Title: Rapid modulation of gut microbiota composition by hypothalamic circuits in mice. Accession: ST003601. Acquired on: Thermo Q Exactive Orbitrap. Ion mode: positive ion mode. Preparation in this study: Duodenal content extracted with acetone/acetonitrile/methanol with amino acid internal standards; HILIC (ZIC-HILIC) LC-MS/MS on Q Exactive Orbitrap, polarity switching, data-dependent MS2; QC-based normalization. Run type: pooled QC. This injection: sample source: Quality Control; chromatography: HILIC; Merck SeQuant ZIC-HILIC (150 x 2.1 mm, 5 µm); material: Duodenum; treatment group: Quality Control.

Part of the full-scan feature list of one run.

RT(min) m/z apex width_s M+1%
16.70 246.181 8.2e5 13 -
16.70 338.182 3.4e5 13 -
16.70 241.129 2.0e5 13 -
16.70 181.133 1.2e5 16 -
16.70 199.131 1.0e5 16 -
16.70 120.095 6.9e4 93 -
16.75 360.224 7.2e4 13 -
16.75 374.239 6.9e4 19 -
16.75 199.975 5.4e4 19 -
16.81 317.218 3.8e5 16 -
16.81 338.207 1.7e5 13 -
16.81 298.151 1.5e5 13 -
16.81 249.096 1.4e5 13 -
16.81 333.192 1.3e5 13 -
16.81 575.224 8.2e4 16 -
16.81 186.124 7.0e4 19 -
16.81 292.202 5.5e4 13 -
16.81 483.292 4.5e4 13 -
16.86 150.058 1.4e6 23 -
16.86 570.324 1.1e6 16 29
16.86 136.048 7.4e5 151 -
16.86 347.228 3.3e5 16 -
16.86 333.213 2.6e5 13 -
16.86 176.113 2.5e5 68 -
16.86 294.217 2.4e5 13 -
16.86 373.219 1.2e5 19 -
16.86 285.119 9.1e4 13 -
16.86 172.120 6.5e4 19 -
16.86 592.306 6.2e4 16 -
16.86 171.113 5.5e4 35 -
16.86 219.134 4.4e4 26 -
16.86 83.051 4.0e4 109 -
16.91 100.076 1.9e6 19 -
16.91 214.647 1.0e6 16 20
16.91 79.990 8.3e5 48 -
16.91 293.218 4.6e5 10 -
16.91 242.642 4.6e5 13 24
16.91 343.208 3.8e5 19 19
16.91 148.110 3.7e5 13 -
16.91 129.102 3.6e5 55 -
16.91 187.180 3.2e5 16 -
16.91 260.171 3.1e5 13 -
16.91 169.095 2.5e5 16 -
16.91 347.137 1.7e5 13 -
16.91 154.123 1.5e5 19 -
16.91 247.037 1.4e5 13 -
16.91 414.245 1.3e5 16 -
16.91 152.022 1.1e5 68 -
16.91 342.177 9.7e4 13 -
16.91 330.178 8.2e4 13 -
16.91 288.228 7.4e4 13 -
16.91 343.233 6.1e4 23 -
16.91 228.171 4.9e4 23 -
16.91 269.019 4.9e4 16 -
16.91 209.103 4.2e4 23 -
16.97 272.171 6.1e5 13 -
16.97 146.165 5.6e5 19 9
16.97 232.165 5.2e5 13 -
16.97 216.207 1.9e5 13 -
16.97 191.077 1.8e5 19 -
16.97 276.191 1.6e5 13 -
16.97 386.239 1.2e5 16 -
16.97 462.267 1.1e5 13 -
16.97 438.234 9.6e4 13 -
16.97 147.160 8.8e4 13 -
16.97 167.082 6.4e4 19 -
16.97 85.076 4.4e4 303 -
17.02 111.055 1.8e6 13 -
17.02 62.060 8.1e5 84 -
17.02 84.081 7.4e5 38 5
17.02 118.066 5.0e5 13 -
17.02 61.029 2.3e5 42 -
17.02 103.123 1.6e5 13 -
17.02 173.128 1.4e5 16 -
17.02 560.340 6.6e4 13 -
17.02 90.094 4.5e4 38 -
17.07 310.176 1.0e5 16 -
17.07 417.245 7.1e4 13 -
17.07 284.135 5.2e4 13 -
17.13 185.128 1.8e6 16 18
17.13 227.114 1.2e6 13 9
17.13 123.055 7.8e5 13 -
17.13 369.249 7.4e5 16 14
17.13 114.062 5.3e5 58 -
17.13 361.219 1.5e5 13 -
17.13 249.095 1.5e5 13 -
17.13 506.301 1.4e5 13 -
17.13 430.241 6.8e4 13 -
17.13 650.381 5.2e4 19 86
17.13 288.666 4.8e4 22 -
17.18 205.155 4.5e5 13 -
17.18 123.594 3.8e5 13 -
17.18 475.241 2.8e5 13 -
17.18 241.129 2.2e5 13 -
17.18 290.182 1.6e5 13 -
17.18 206.055 1.2e5 222 -
17.18 430.266 8.0e4 13 -
17.18 597.853 4.8e4 45 68
17.18 153.102 4.2e4 55 -
17.23 257.124 1.0e6 16 -
17.23 329.193 3.0e5 16 14
17.23 279.106 1.6e5 13 -
17.34 260.197 5.7e5 16 -
17.34 244.165 2.7e5 13 -
17.34 61.029 2.4e5 23 -
17.34 315.202 2.1e5 22 -
17.34 345.213 2.0e5 26 -
17.34 475.287 1.5e5 13 -
17.34 187.144 1.1e5 19 -
17.34 246.156 9.8e4 13 -
17.34 177.061 8.9e4 16 -
17.34 418.266 7.3e4 13 -
17.34 233.022 5.1e4 16 -
17.34 164.074 4.3e4 19 -
17.39 150.058 1.2e6 35 -
17.39 317.193 5.7e5 16 -
17.39 115.087 4.9e5 29 -
17.39 338.182 4.0e5 13 -
17.39 114.062 3.8e5 81 -
17.39 118.066 2.6e5 13 -
17.39 70.065 1.5e5 61 -
17.39 135.088 1.3e5 29 -
17.39 333.213 5.8e4 13 -
17.39 169.097 4.8e4 209 -
17.39 346.208 4.6e4 23 -
17.39 167.083 4.1e4 23 -
17.45 79.990 6.8e5 193 -
17.45 262.176 1.2e5 13 -
17.45 359.203 8.1e4 19 -
17.45 121.084 7.7e4 29 -
17.45 154.086 4.1e4 58 -
17.50 428.784 1.1e5 16 -
17.50 127.098 8.5e4 100 -
17.56 298.151 5.1e4 19 -
17.61 144.982 1.1e6 26 -
17.61 284.135 5.8e5 13 -
17.61 61.040 3.0e5 29 -
17.61 310.176 2.1e5 16 -
17.61 128.082 1.4e5 644 -
17.61 306.117 1.2e5 13 -
17.61 244.129 6.9e4 16 -
17.61 278.128 6.7e4 39 -
17.61 343.208 4.2e4 13 -
17.66 123.055 7.8e5 32 -
17.66 288.228 6.1e5 13 15
17.66 243.109 5.3e5 16 -
17.66 270.119 5.2e5 16 9
17.66 84.057 3.9e5 19 6
17.66 260.171 2.2e5 13 -
17.66 144.618 1.6e5 13 -
17.66 347.203 1.5e5 10 -
17.66 218.150 1.5e5 13 -
17.66 213.639 1.3e5 13 -
17.66 301.187 1.3e5 13 -
17.66 114.100 1.3e5 71 -
17.66 292.101 1.1e5 16 -
17.66 265.090 8.7e4 23 -
17.66 402.234 7.4e4 16 -
17.72 213.098 1.6e6 16 7
17.72 83.058 3.2e5 55 -
17.72 235.080 1.3e5 13 -
17.72 250.122 7.3e4 13 -
17.77 289.187 3.5e5 13 -
17.77 336.244 5.7e4 16 -
17.88 331.197 1.7e5 16 -
17.88 138.103 6.2e4 29 -
17.88 304.161 4.8e4 13 -
17.93 513.309 1.5e5 16 64
17.93 344.156 5.4e4 13 -
17.99 167.118 1.4e5 19 -
17.99 173.165 8.6e4 13 -
18.04 137.046 1.6e6 29 -
18.04 76.039 1.1e6 61 -
18.04 150.058 7.8e5 35 -
18.04 302.243 2.7e5 19 -
18.04 319.197 2.3e5 13 -
18.04 317.193 9.2e4 19 -
18.04 365.239 7.0e4 16 -
18.09 88.076 1.0e6 71 -
18.09 76.076 2.2e5 438 -
18.09 114.091 1.4e5 93 -
18.09 287.244 1.4e5 13 -
18.09 298.148 1.4e5 16 -
18.09 371.190 9.4e4 13 -
18.09 333.188 8.8e4 16 -
18.09 144.618 8.0e4 10 -
18.15 144.982 1.2e6 45 -
18.15 170.165 6.5e5 16 9
18.15 232.140 6.2e5 16 -
18.15 349.208 5.6e5 13 -
18.15 102.091 5.3e5 45 -
18.15 84.057 3.8e5 109 -
18.15 114.063 3.5e5 19 -
18.15 291.185 3.0e5 16 -
18.15 173.078 2.3e5 589 -
18.15 275.171 1.5e5 16 -
18.15 116.107 1.2e5 599 -
18.15 110.060 1.0e5 109 -
18.20 141.113 5.7e5 52 -
18.20 305.182 2.6e5 13 -
18.20 199.143 1.9e5 13 -
18.20 114.034 1.1e5 45 -
18.20 332.192 7.7e4 16 -
18.20 190.131 5.3e4 13 -
18.20 137.082 4.3e4 180 -
18.20 345.213 4.2e4 19 -
18.26 218.150 1.7e6 16 11
18.26 72.081 3.1e5 155 -
18.26 240.131 1.9e5 13 -
18.26 347.203 8.4e4 26 -
18.26 95.024 4.0e4 450 -
18.31 289.187 1.1e5 13 -
18.36 289.161 2.5e5 16 -
18.36 185.165 5.5e4 13 -
18.42 88.076 1.1e6 39 -
18.42 363.198 1.0e5 13 -
18.47 161.128 1.6e6 16 7
18.47 116.071 1.6e6 29 -
18.47 270.142 3.2e5 13 -
18.47 291.185 3.0e5 16 13
18.47 144.102 2.6e5 23 -
18.47 303.177 2.1e5 13 -
18.47 572.242 1.0e5 16 -
18.47 169.143 7.2e4 13 -
18.52 204.134 4.6e5 16 -
18.52 139.098 3.7e5 19 -
18.52 319.172 8.0e4 13 -
18.52 114.035 6.4e4 48 -
18.58 346.208 6.1e4 13 -
18.63 262.151 1.7e6 13 8
18.63 246.156 7.1e5 13 -
18.63 62.060 3.7e5 29 -
18.63 284.133 1.5e5 13 -
18.63 83.041 1.3e5 26 -
18.63 122.071 7.9e4 26 -
18.68 137.046 1.8e6 122 -
18.68 74.060 9.9e5 29 -
18.68 150.058 6.8e5 22 -
18.68 125.071 4.6e5 13 -
18.68 118.066 3.2e5 13 -
18.68 114.062 2.9e5 39 -
18.68 155.081 5.6e4 537 -
18.68 433.240 5.2e4 13 -
18.68 241.154 4.2e4 22 -
18.68 314.145 4.1e4 29 -
18.74 218.150 4.9e5 16 -
18.74 206.152 3.1e5 23 23
18.74 261.155 2.5e5 16 -
18.74 341.156 6.4e4 19 -
18.74 335.192 5.4e4 16 -
18.79 275.171 1.9e5 16 -
18.84 175.144 9.7e4 26 -
18.84 376.218 6.5e4 16 -
18.84 526.361 5.4e4 35 62
18.84 330.208 4.8e4 13 -
18.90 246.181 7.1e4 16 -
18.95 234.145 8.1e5 13 8
18.95 256.126 1.5e5 13 -
18.95 130.134 1.2e5 13 -
18.95 278.108 4.9e4 13 -
19.00 116.071 1.3e6 22 -
19.00 141.113 5.2e5 145 -
19.00 114.062 2.6e5 90 -
19.00 170.129 4.2e4 16 -
19.06 74.060 9.9e5 77 -
19.06 156.149 1.4e5 16 -
19.11 118.066 1.3e5 19 -
19.17 114.063 2.3e5 29 -
19.17 156.113 5.6e4 19 -
19.17 142.939 4.4e4 184 -
19.22 109.076 1.2e5 19 -
19.33 61.040 2.7e5 109 -
19.33 395.715 6.5e4 22 -
19.33 121.974 4.7e4 151 -
19.38 144.982 1.2e6 61 -
19.38 88.076 1.1e6 32 -
19.38 123.055 8.0e5 135 -
19.38 69.045 1.9e5 666 -
19.38 83.040 1.1e5 26 -
19.38 144.150 9.4e4 13 -
19.38 117.139 5.1e4 26 -
19.43 81.047 8.0e4 19 -
19.49 171.149 5.4e5 479 9
19.49 142.948 1.1e5 167 -
19.49 165.925 8.0e4 93 -
19.49 189.173 4.7e4 13 -
19.54 161.165 7.6e4 19 -
19.54 246.181 6.3e4 13 -
19.65 118.066 1.4e5 19 -
19.70 64.016 1.6e6 13 -
19.70 102.091 5.3e5 26 -
19.81 131.129 1.7e6 16 6
19.86 144.982 1.5e6 61 -
19.86 76.039 8.5e5 20 -
19.86 62.060 4.4e5 77 -
19.86 268.104 3.6e5 592 -
19.86 114.062 2.5e5 64 -
19.86 108.057 7.4e4 64 -
19.86 175.954 6.5e4 164 -
19.86 208.918 5.9e4 84 -
19.86 89.079 5.8e4 454 -
19.86 277.922 4.1e4 77 -
20.02 84.057 3.5e5 32 -
20.02 123.941 1.9e5 113 -
20.02 192.944 1.6e5 93 -
20.02 113.084 1.4e5 16 -
20.02 83.041 9.8e4 23 -
20.02 136.087 9.6e4 16 -
20.02 134.069 8.7e4 16 -
20.02 108.057 6.8e4 48 -
20.08 188.176 1.6e6 16 9
20.13 103.123 2.6e5 13 -
20.40 88.076 1.1e6 19 -
20.40 84.057 3.6e5 71 6
20.40 159.149 3.0e5 16 -
20.40 194.118 1.9e5 939 -
20.40 181.988 1.4e5 26 -
20.40 114.100 4.3e4 29 -
20.45 142.097 1.4e5 23 -
20.56 171.006 5.2e4 55 -
20.61 130.159 1.3e6 261 -
20.61 181.028 6.1e5 42 6
20.61 79.990 5.1e5 13 -
20.61 208.039 3.7e5 45 10
20.61 225.029 3.4e5 48 6
20.61 193.974 2.4e5 45 -
20.61 125.986 2.2e5 39 -
20.61 184.003 2.1e5 58 -
20.61 129.139 1.4e5 16 -
20.61 227.034 1.2e5 45 -
20.61 102.034 1.2e5 42 -
20.61 122.547 8.9e4 36 -
20.61 210.964 8.4e4 61 -
20.61 186.019 8.1e4 48 -
20.61 186.007 7.8e4 39 -
20.61 268.980 6.9e4 87 -
20.61 139.018 6.7e4 42 -
20.61 296.970 6.5e4 26 -
20.61 213.018 6.2e4 29 -
20.61 312.943 6.1e4 58 -
20.61 220.934 6.1e4 52 -
20.61 140.001 6.0e4 42 -
20.61 251.990 5.6e4 29 -
20.61 207.989 5.1e4 52 -
20.61 313.960 4.7e4 26 -
20.61 222.055 4.6e4 39 -
20.61 241.961 4.2e4 90 -
20.88 144.982 1.4e6 64 -
20.88 88.076 1.1e6 58 -
20.88 102.091 6.4e5 32 -
20.88 141.113 4.7e5 39 -
20.88 72.081 2.7e5 39 -
20.88 83.080 1.3e5 23 -
20.88 155.093 1.1e5 19 -
20.88 178.123 5.8e4 730 -
20.88 282.279 4.0e4 344 -
20.94 118.086 1.4e6 64 -
20.94 74.060 9.5e5 183 -
20.94 136.062 8.0e5 267 -
20.94 62.060 4.3e5 257 -
21.10 72.081 2.6e5 29 -
21.15 137.046 1.3e6 52 -
21.15 76.039 7.3e5 58 -
21.15 79.990 5.6e5 71 -
21.15 150.058 4.6e5 392 -
21.15 114.062 1.7e5 90 -
21.15 83.040 1.2e5 16 -
21.15 114.034 6.0e4 39 -
21.15 158.154 4.3e4 386 -
21.26 102.091 5.7e5 16 -
21.42 114.099 4.7e4 100 -
21.47 83.081 1.0e5 55 -
21.53 137.046 1.2e6 13 -
21.53 84.057 3.3e5 26 -
21.63 89.107 9.4e5 10 -
21.63 610.540 4.6e4 437 -
21.74 72.081 1.5e6 13 5
21.79 130.159 1.2e6 87 -
21.79 111.089 8.5e4 19 -
21.79 158.964 7.3e4 193 -
21.85 118.086 1.3e6 129 -
21.85 137.046 1.2e6 87 -
21.85 88.076 1.1e6 74 -
21.85 123.055 6.7e5 61 -
21.85 136.062 6.6e5 379 -
21.85 76.039 5.4e5 29 -
21.85 141.113 4.8e5 32 -
21.85 123.085 1.7e5 672 -
21.85 81.042 8.7e4 68 -
21.85 114.034 4.1e4 48 -
22.01 79.990 5.8e5 35 -
22.01 132.077 3.7e5 13 -
22.06 76.039 4.6e5 16 -
22.06 114.062 1.2e5 55 -
22.22 83.040 1.2e5 39 -
22.38 76.039 4.9e5 16 -
22.38 174.135 9.0e4 19 -
22.71 201.991 7.9e4 157 -
22.76 154.990 8.3e4 116 -
22.76 155.974 4.5e4 154 -
